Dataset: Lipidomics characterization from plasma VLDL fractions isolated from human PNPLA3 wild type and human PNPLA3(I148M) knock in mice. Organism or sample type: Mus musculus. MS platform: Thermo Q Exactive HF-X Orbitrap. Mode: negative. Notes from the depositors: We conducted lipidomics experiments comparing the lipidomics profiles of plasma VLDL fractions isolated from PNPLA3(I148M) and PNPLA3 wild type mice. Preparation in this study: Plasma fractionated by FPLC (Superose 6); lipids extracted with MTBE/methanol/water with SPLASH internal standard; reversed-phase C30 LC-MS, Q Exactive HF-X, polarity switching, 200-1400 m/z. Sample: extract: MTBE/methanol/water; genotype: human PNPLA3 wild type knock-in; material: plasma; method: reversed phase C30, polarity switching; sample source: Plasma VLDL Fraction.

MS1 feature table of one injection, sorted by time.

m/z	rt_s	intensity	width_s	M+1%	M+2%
500.9059	604	6.5e4	9	-	-
642.8075	605	7.5e4	18	-	-
735.5824	605	6.5e4	30	-	-
393.9433	606	7.5e4	17	-	-
301.5249	606	6.6e4	11	-	-
536.8640	608	9.8e4	126	-	-
582.9086	608	8.7e4	42	-	-
249.9637	608	7.5e4	9	-	-
224.8280	609	1.5e5	34	-	-
362.9415	609	6.8e4	6	-	-
267.0679	611	8.0e4	5	-	-
550.9447	611	7.1e4	19	-	-
814.6016	612	7.1e4	16	-	-
212.9107	614	2.2e5	4	-	-
233.9309	614	1.6e5	13	-	-
562.8744	614	1.2e5	9	-	-
314.9093	614	1.0e5	9	-	-
236.9298	614	8.8e4	8	-	-
552.9422	614	7.7e4	16	-	-
279.0096	614	6.0e4	9	-	-
350.8676	616	1.7e5	8	-	-
219.0983	616	7.9e4	30	-	-
500.9065	617	6.7e4	8	-	-
769.5724	618	1.3e5	35	71	-
540.8576	618	9.6e4	55	-	-
247.7957	618	9.1e4	53	-	-
756.9456	618	7.2e4	14	-	-
317.0965	618	6.2e4	5	-	-
634.8811	618	4.9e4	4	-	-
249.9639	619	1.2e5	9	-	-
267.0680	619	7.2e4	7	-	-
514.8938	620	1.3e5	24	-	-
316.9605	620	6.0e4	9	-	-
466.9449	621	6.8e4	13	-	-
227.0279	621	5.4e4	6	-	-
224.8238	622	1.3e5	27	-	-
568.8928	623	9.2e4	105	-	-
514.9207	623	5.9e4	9	-	-
362.8762	624	6.3e4	19	-	-
248.9493	625	2.1e5	14	-	-
372.1274	625	6.7e4	26	-	-
414.9852	625	5.3e4	6	-	-
262.9896	626	1.0e5	132	-	-
243.0605	626	9.5e4	53	-	-
552.9426	626	7.7e4	27	-	-
642.8079	627	7.1e4	11	-	-
231.0486	627	5.1e4	7	-	-
362.9416	627	6.6e4	11	-	-
399.9604	627	6.3e4	10	-	-
467.9484	627	6.2e4	15	-	-
248.9371	628	1.6e5	6	-	-
249.1188	628	1.1e5	45	-	-
208.0725	628	1.0e5	31	-	-
472.9362	628	8.9e4	17	-	-
249.9637	628	7.5e4	14	-	-
304.9145	629	8.8e4	7	-	-
299.0979	629	8.5e4	104	-	-
500.9066	629	7.0e4	21	-	-
325.1843	630	8.0e4	17	-	-
278.1111	631	7.2e4	10	-	-
237.0756	632	6.4e4	5	-	-
343.1240	633	8.2e4	60	-	-
294.9539	634	9.7e4	25	-	-
814.6017	634	6.0e4	12	-	-
758.9431	634	4.3e4	4	-	-
534.9313	635	7.8e4	5	-	-
540.8576	635	7.5e4	12	-	-
227.0281	635	6.7e4	9	-	-
550.8807	635	6.4e4	11	-	-
367.1351	635	1.2e5	19	-	-
247.7959	635	7.0e4	6	-	-
540.9239	635	5.1e4	6	-	-
236.9298	636	8.3e4	15	-	-
458.8944	636	8.2e4	8	-	-
562.8750	636	6.0e4	5	-	-
249.1152	637	9.0e4	10	-	-
586.8379	637	7.4e4	15	-	-
466.9445	637	5.4e4	5	-	-
514.9208	639	6.4e4	7	-	-
301.5262	639	6.0e4	15	-	-
554.8740	640	8.2e4	27	-	-
582.8817	641	7.4e4	48	-	-
534.9312	641	6.7e4	6	-	-
224.8278	642	1.3e5	29	-	-
250.9805	642	8.6e4	34	-	-
726.6467	642	7.2e4	8	-	-
369.1030	642	7.1e4	7	-	-
212.9648	642	5.3e4	27	-	-
425.4003	643	5.1e4	7	-	-
350.8674	644	1.6e5	11	-	-
562.8742	644	1.3e5	11	-	-
227.0280	646	5.6e4	5	-	-
330.1119	648	8.8e4	71	-	-
550.9454	649	8.4e4	23	-	-
311.1691	649	4.9e4	11	-	-
249.9640	650	1.1e5	19	-	-
250.9806	650	7.8e4	7	-	-
224.8247	652	1.5e5	22	-	-
367.1353	652	8.2e4	16	-	-
727.6009	653	8.9e4	11	-	-
536.8638	654	1.0e5	20	-	-
357.0644	655	5.5e4	5	-	-
248.9344	657	8.8e4	4	-	-
334.0268	657	6.4e4	5	-	-
219.0984	658	7.8e4	28	-	-
267.0679	659	9.5e4	19	-	-
280.0896	659	7.6e4	4	-	-
656.8231	660	1.0e5	61	-	-
253.1445	660	6.6e4	8	-	-
367.1351	661	7.5e4	18	-	-
357.0641	661	6.5e4	14	-	-
727.6009	662	6.9e4	24	-	-
552.9423	662	6.2e4	13	-	-
439.4157	662	5.7e4	13	-	-
634.8832	662	5.7e4	9	-	-
534.9314	662	5.1e4	15	-	-
466.9449	663	6.7e4	8	-	-
249.9640	664	1.1e5	15	-	-
299.0980	664	8.6e4	27	-	-
301.5279	664	5.8e4	5	-	-
652.8289	664	5.8e4	9	-	-
247.7955	665	9.1e4	24	-	-
362.9414	665	9.0e4	15	-	-
229.0506	665	6.1e4	6	-	-
393.9431	665	4.6e4	6	-	-
415.9251	665	7.6e4	10	-	-
372.1274	665	7.4e4	10	-	-
208.0495	665	6.0e4	6	-	-
248.8304	667	1.2e5	42	-	-
294.9539	668	1.0e5	29	-	-
421.9428	668	5.8e4	5	-	-
249.0093	669	1.7e5	12	-	-
472.9361	669	7.2e4	35	-	-
242.1765	670	1.4e5	111	-	-
230.0415	670	6.6e4	7	-	-
756.9467	671	7.2e4	9	-	-
249.2141	673	6.8e4	5	-	-
287.0984	673	5.3e4	13	-	-
331.9731	673	1.3e5	51	-	-
237.0757	673	7.3e4	6	-	-
216.1180	673	5.8e4	5	-	-
446.9062	674	1.5e5	23	-	-
249.9638	674	8.4e4	4	-	-
414.9855	674	7.3e4	12	-	-
229.0504	675	9.5e4	21	-	-
249.1177	676	1.1e5	90	-	-
735.5824	676	7.6e4	4	-	-
550.8806	677	1.0e5	4	-	-
243.0605	677	8.5e4	18	-	-
652.8299	677	7.3e4	6	-	-
343.1242	678	8.0e4	19	-	-
236.9298	679	9.7e4	32	-	-
247.7956	680	8.8e4	7	-	-
640.8096	681	7.6e4	16	-	-
355.0869	681	5.8e4	7	-	-
838.9482	681	9.8e4	63	-	-
550.9454	681	8.2e4	11	-	-
726.6459	681	8.1e4	43	-	-
212.9649	681	7.4e4	10	-	-
372.1271	681	5.9e4	13	-	-
562.8745	682	1.4e5	11	-	-
249.2143	682	8.2e4	10	-	-
325.1844	682	7.2e4	26	-	-
500.9066	683	6.3e4	10	-	-
250.9805	684	1.2e5	29	-	-
278.1110	685	8.5e4	9	-	-
249.9636	686	7.6e4	12	-	-
249.0233	687	1.5e5	48	-	-
230.0415	687	8.6e4	15	-	-
735.5827	687	7.8e4	19	-	-
550.8809	687	7.8e4	8	-	-
443.1513	687	7.3e4	29	-	-
248.9370	689	2.0e5	18	-	-
384.9484	689	1.0e5	87	-	-
455.1512	689	4.5e4	9	-	-
362.9415	690	7.7e4	8	-	-
294.9538	691	9.2e4	32	-	-
484.9549	692	9.1e4	57	-	-
253.1447	692	8.0e4	22	-	-
227.0280	692	6.9e4	13	-	-
688.9575	692	6.7e4	12	-	-
200.9190	692	4.9e4	9	-	-
287.0984	695	6.3e4	11	-	-
248.8319	697	1.2e5	11	-	-
248.7296	697	1.1e5	16	-	-
582.9086	697	8.6e4	21	-	-
334.0263	697	6.4e4	12	-	-
353.9548	697	9.2e4	92	-	-
325.1843	697	8.4e4	12	-	-
301.5268	697	8.0e4	22	-	-
249.2142	697	7.7e4	13	-	-
399.9603	697	7.2e4	9	-	-
403.0932	698	5.3e4	8	-	-
224.8257	699	1.7e5	37	-	-
346.9973	699	9.7e4	52	-	-
317.0966	699	5.9e4	5	-	-
243.0605	700	8.1e4	50	-	-
247.7955	700	7.5e4	6	-	-
624.8595	700	7.2e4	8	-	-
550.9455	701	7.9e4	12	-	-
415.9251	702	7.0e4	11	-	-
231.0484	702	5.7e4	10	-	-
640.8103	703	1.0e5	40	-	-
209.1543	703	5.9e4	10	-	-
280.0899	704	8.7e4	15	-	-
425.4001	704	8.5e4	11	-	-
248.8284	706	1.3e5	53	-	-
472.9358	707	5.3e4	5	-	-
249.9639	708	8.5e4	19	-	-
701.5852	708	7.6e4	35	-	-
245.9889	710	6.7e4	11	-	-
367.1351	711	9.9e4	55	-	-
624.8614	711	7.7e4	8	-	-
610.8431	711	7.3e4	5	-	-
237.0758	711	7.1e4	11	-	-
616.8691	711	5.6e4	5	-	-
247.7955	712	1.1e5	20	-	-
248.8314	712	1.1e5	8	-	-
230.0412	712	7.6e4	9	-	-
288.9364	712	6.8e4	12	-	-
562.8742	713	1.2e5	5	-	-
249.1201	713	9.5e4	6	-	-
372.1272	713	6.5e4	9	-	-
337.9064	717	1.0e5	19	-	-
384.9484	717	9.0e4	26	-	-
642.8066	717	7.1e4	13	-	-
439.4163	718	8.9e4	9	-	-
838.9483	719	9.1e4	19	-	-
249.9639	719	8.6e4	5	-	-
425.4009	719	5.1e4	4	-	-
249.0095	720	1.4e5	12	-	-
287.0696	721	7.6e4	27	-	-
304.9144	721	7.6e4	5	-	-
227.0279	721	7.1e4	6	-	-
245.9889	721	6.7e4	11	-	-
362.9414	722	5.7e4	6	-	-
590.8983	723	7.6e4	14	-	-
393.9435	724	6.7e4	9	-	-
828.5640	726	1.9e5	8	-	-
253.1449	726	9.6e4	7	-	-
278.1109	726	6.3e4	17	-	-
507.2081	726	6.2e4	4	-	-
294.9539	726	5.9e4	5	-	-
452.9233	727	1.4e5	52	-	-
624.8600	727	9.7e4	14	-	-
812.6286	727	9.6e4	18	-	-
311.1692	727	8.5e4	53	-	-
616.8698	727	7.9e4	18	-	-
843.5941	727	7.6e4	14	-	-
467.4477	727	5.4e4	6	-	-
747.6132	728	1.8e5	33	-	-
652.8288	728	9.8e4	31	-	-
218.0780	728	6.9e4	15	-	-
300.0815	728	5.9e4	12	-	-
209.1542	728	5.5e4	8	-	-
353.9549	728	9.1e4	37	-	-
325.1844	728	8.3e4	17	-	-
312.9112	729	1.6e5	10	-	-
562.8744	729	1.1e5	7	-	-
552.9425	729	8.3e4	7	-	-
642.8073	729	6.8e4	10	-	-
443.1516	729	6.6e4	15	-	-
602.8528	729	5.9e4	12	-	-
248.9493	730	2.0e5	7	-	-
247.7955	731	9.6e4	60	-	-
699.6189	733	8.8e4	21	-	-
372.1273	733	7.8e4	8	-	-
610.8432	733	5.4e4	6	-	-
747.5689	734	1.2e5	11	57	-
248.9280	734	8.2e4	10	-	-
421.9427	735	6.6e4	11	-	-
325.9560	735	5.3e4	6	-	-
778.6386	735	1.1e5	23	-	-
582.8822	735	9.8e4	15	-	-
403.0932	735	7.6e4	19	-	-
424.9341	736	1.5e5	11	-	-
496.8504	736	1.2e5	11	-	-
622.7964	736	1.1e5	10	-	-
262.9895	736	1.1e5	79	-	-
245.9890	736	8.3e4	8	-	-
239.0670	736	6.5e4	14	-	-
542.8300	737	1.3e5	11	-	-
362.9417	737	1.0e5	11	-	-
294.9538	737	1.0e5	11	-	-
727.6018	737	9.7e4	11	-	-
488.9493	737	8.1e4	9	-	-
590.8327	738	2.0e5	12	-	-
460.8919	738	2.0e5	11	-	-
568.8914	738	1.9e5	18	-	-
454.9010	738	1.6e5	7	-	-
688.9581	738	1.3e5	19	-	-
558.8686	738	1.2e5	12	-	-
592.8296	738	8.6e4	8	-	-
544.8277	738	8.3e4	8	-	-
438.9493	738	8.1e4	7	-	-
236.1056	738	8.0e4	12	-	-
501.9099	738	8.0e4	10	-	-
735.5828	738	6.5e4	16	-	-
576.7918	738	6.2e4	5	-	-
572.8223	739	2.2e5	12	-	-
480.9609	739	1.8e5	14	-	-
534.8674	739	1.8e5	12	-	-
253.1447	739	1.2e5	23	-	-
434.9807	739	1.2e5	11	-	-
538.8375	739	1.1e5	13	-	-
358.0861	739	1.1e5	12	-	-
620.7990	739	1.1e5	10	-	-
507.9005	739	1.1e5	12	-	-
342.0536	739	9.4e4	19	-	-
414.1247	739	8.5e4	19	-	-
294.1794	739	8.0e4	7	-	-
398.8869	740	1.9e5	9	-	-
566.8929	740	1.9e5	12	-	-
544.8524	740	1.1e5	10	-	-
576.8163	740	1.1e5	11	-	-
524.8200	740	1.1e5	10	-	-
248.7297	740	1.1e5	19	-	-
602.8528	740	1.0e5	18	-	-
770.9622	740	9.4e4	15	-	-
436.9524	740	8.3e4	6	-	-
458.9558	740	7.8e4	4	-	-
456.9607	741	2.1e5	9	-	-
357.0644	741	1.6e5	15	-	-
570.8256	741	1.5e5	11	-	-
526.8170	741	1.2e5	11	-	-
701.5853	741	1.1e5	10	-	-
551.8834	741	1.1e5	10	-	-
462.8893	741	9.9e4	9	-	-
528.8140	741	9.5e4	10	-	-
528.9375	741	9.3e4	6	-	-
483.9611	741	8.8e4	11	-	-
510.8911	741	8.1e4	8	-	-
362.8761	741	6.6e4	41	-	-
540.8336	742	1.5e5	12	-	-
488.8616	742	1.3e5	10	-	-
453.4320	742	1.2e5	15	-	-
600.8538	742	1.2e5	12	-	-
250.1594	742	1.1e5	216	-	-
772.9586	742	1.0e5	11	-	-
711.6544	742	9.8e4	17	-	-
723.6208	742	9.7e4	11	-	-
481.4635	742	8.7e4	13	-	-
510.8655	742	8.5e4	10	-	-
287.0984	742	8.2e4	51	-	-
200.9190	742	7.6e4	18	-	-
527.4667	742	7.4e4	8	-	-
524.9073	742	6.0e4	10	-	-
504.8757	743	2.1e5	12	-	-
474.9076	743	1.7e5	12	-	-
534.9302	743	1.6e5	13	-	-
564.8957	743	1.4e5	12	-	-
530.9348	743	1.2e5	15	-	-
422.9369	743	1.2e5	12	-	-
397.3688	743	1.0e5	18	-	-
485.9580	743	9.1e4	9	-	-
427.1564	743	7.9e4	13	-	-
496.9736	743	7.9e4	7	-	-
425.4003	743	7.8e4	36	-	-
436.9780	743	7.4e4	10	-	-
470.9133	743	2.1e5	11	-	-
472.9111	743	2.1e5	12	-	-
508.8692	743	2.1e5	11	-	-
517.9223	743	1.6e5	12	-	-
532.9318	743	1.5e5	11	-	-
212.9790	743	1.5e5	20	-	-
439.4163	743	1.4e5	10	-	-
248.8276	743	1.3e5	66	-	-
474.9331	743	1.1e5	12	-	-
598.8574	743	8.1e4	9	-	-
209.1541	743	8.1e4	9	-	-
383.3536	743	7.9e4	12	-	-
407.1689	743	7.7e4	8	-	-
345.9826	743	6.0e4	12	-	-
262.0752	744	2.1e5	7	-	-
224.8203	744	1.4e5	31	-	-
208.0725	744	1.2e5	13	-	-
722.6179	744	1.2e5	12	-	-
411.3853	744	1.2e5	8	-	-
267.0681	744	1.2e5	18	-	-
443.1514	744	1.0e5	20	-	-
918.6147	744	1.0e5	9	70	-
448.9965	744	9.5e4	10	-	-
690.9562	744	9.5e4	12	-	-
237.0757	744	8.8e4	45	-	-
483.4429	744	7.9e4	16	-	-
455.4113	745	1.2e5	22	-	-
280.0899	745	1.1e5	44	-	-
876.5234	745	1.1e5	6	-	-
369.1031	745	1.0e5	26	-	-
413.0907	745	9.6e4	16	-	-
455.1515	745	8.7e4	13	-	-
400.1090	745	7.9e4	6	-	-
290.1196	745	7.8e4	18	-	-
344.0909	745	7.7e4	12	-	-
944.5091	745	6.7e4	4	-	-
777.6357	746	2.0e5	26	-	-
726.6438	746	1.1e5	30	-	-
236.9298	746	1.1e5	27	-	-
548.9478	746	8.6e4	7	-	-
538.9266	747	1.6e5	12	-	-
